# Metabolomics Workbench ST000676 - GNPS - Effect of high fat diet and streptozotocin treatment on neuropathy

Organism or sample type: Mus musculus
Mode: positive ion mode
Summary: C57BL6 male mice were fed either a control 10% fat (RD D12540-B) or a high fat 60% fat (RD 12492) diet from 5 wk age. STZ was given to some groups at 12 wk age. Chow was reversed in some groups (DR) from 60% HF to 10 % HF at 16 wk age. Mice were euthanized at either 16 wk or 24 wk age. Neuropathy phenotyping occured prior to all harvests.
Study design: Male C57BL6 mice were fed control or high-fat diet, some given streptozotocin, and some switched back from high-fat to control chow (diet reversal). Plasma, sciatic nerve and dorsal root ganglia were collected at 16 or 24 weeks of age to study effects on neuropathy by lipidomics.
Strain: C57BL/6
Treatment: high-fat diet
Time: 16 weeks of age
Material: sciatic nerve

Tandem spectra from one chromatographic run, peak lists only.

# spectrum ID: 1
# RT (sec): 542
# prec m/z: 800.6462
mz	I
184.0728	56
264.2724	45
392.2945	28
411.3773	44
573.4938	42
602.5792	50
602.6003	38
620.5894	158
638.6273	70
659.5989	115
659.6412	32
685.5979	38
782.6595	270
800.6527	999
END

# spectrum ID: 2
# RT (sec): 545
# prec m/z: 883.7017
mz	I
184.0739	78
711.6258	49
835.6176	119
872.7140	999
873.7178	35
883.6979	299
END

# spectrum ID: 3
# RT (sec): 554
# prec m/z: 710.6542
mz	I
265.2524	24
409.3323	64
411.3475	623
437.3635	925
439.3792	33
465.3947	21
549.4886	35
577.5203	999
605.5505	55
693.6047	24
END

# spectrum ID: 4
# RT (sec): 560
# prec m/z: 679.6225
mz	I
264.2729	25
265.2694	22
293.3033	29
339.2816	14
397.3635	33
564.5458	14
631.6500	13
642.6432	27
643.6629	34
644.6425	175
660.6459	27
661.6088	66
661.6635	223
679.6160	999
END

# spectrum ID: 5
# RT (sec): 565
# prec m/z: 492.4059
mz	I
102.1288	999
149.0264	53
391.2925	106
397.0706	40
475.4648	66
492.4103	795
END

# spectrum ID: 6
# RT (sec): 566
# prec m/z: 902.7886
mz	I
184.0738	81
589.5197	64
601.5156	104
602.5200	43
603.5176	313
605.5137	118
617.5165	68
717.6728	177
844.6721	999
884.7688	46
885.7557	70
894.6906	100
895.6955	108
896.7020	58
END

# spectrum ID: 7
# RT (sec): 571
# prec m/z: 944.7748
mz	I
184.0723	50
491.3782	24
599.5067	47
601.5179	37
627.5346	33
629.5615	19
781.6309	24
799.6642	29
886.7261	922
909.7848	153
944.7649	999
END

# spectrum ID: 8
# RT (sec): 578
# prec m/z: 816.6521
mz	I
184.0723	87
263.2367	40
517.4234	146
519.4405	999
521.4531	127
545.4564	837
547.4714	76
571.4710	90
573.4878	805
575.5019	240
599.5033	312
601.5192	115
781.6698	46
799.6818	343
END

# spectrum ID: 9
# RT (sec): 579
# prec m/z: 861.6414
mz	I
88.1127	121
184.0726	67
562.4537	24
574.5025	24
575.5039	46
576.5079	90
601.5190	352
602.5222	999
603.5355	38
604.5420	103
676.6360	96
844.7145	50
858.9921	21
END

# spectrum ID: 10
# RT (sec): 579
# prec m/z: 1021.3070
mz	I
264.2674	94
558.5608	57
576.5681	136
577.5760	34
602.5814	55
1002.8661	999
1003.8746	336
1021.3095	380
END

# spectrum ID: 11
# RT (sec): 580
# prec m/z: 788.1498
mz	I
184.0725	999
689.6636	213
END

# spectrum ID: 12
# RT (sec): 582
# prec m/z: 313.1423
mz	I
59.0642	29
65.0406	25
91.0557	736
93.0360	22
123.0771	34
149.0228	999
149.1344	37
175.1412	81
205.0858	321
222.1156	46
235.2437	35
239.0768	47
296.2174	105
313.1453	498
END
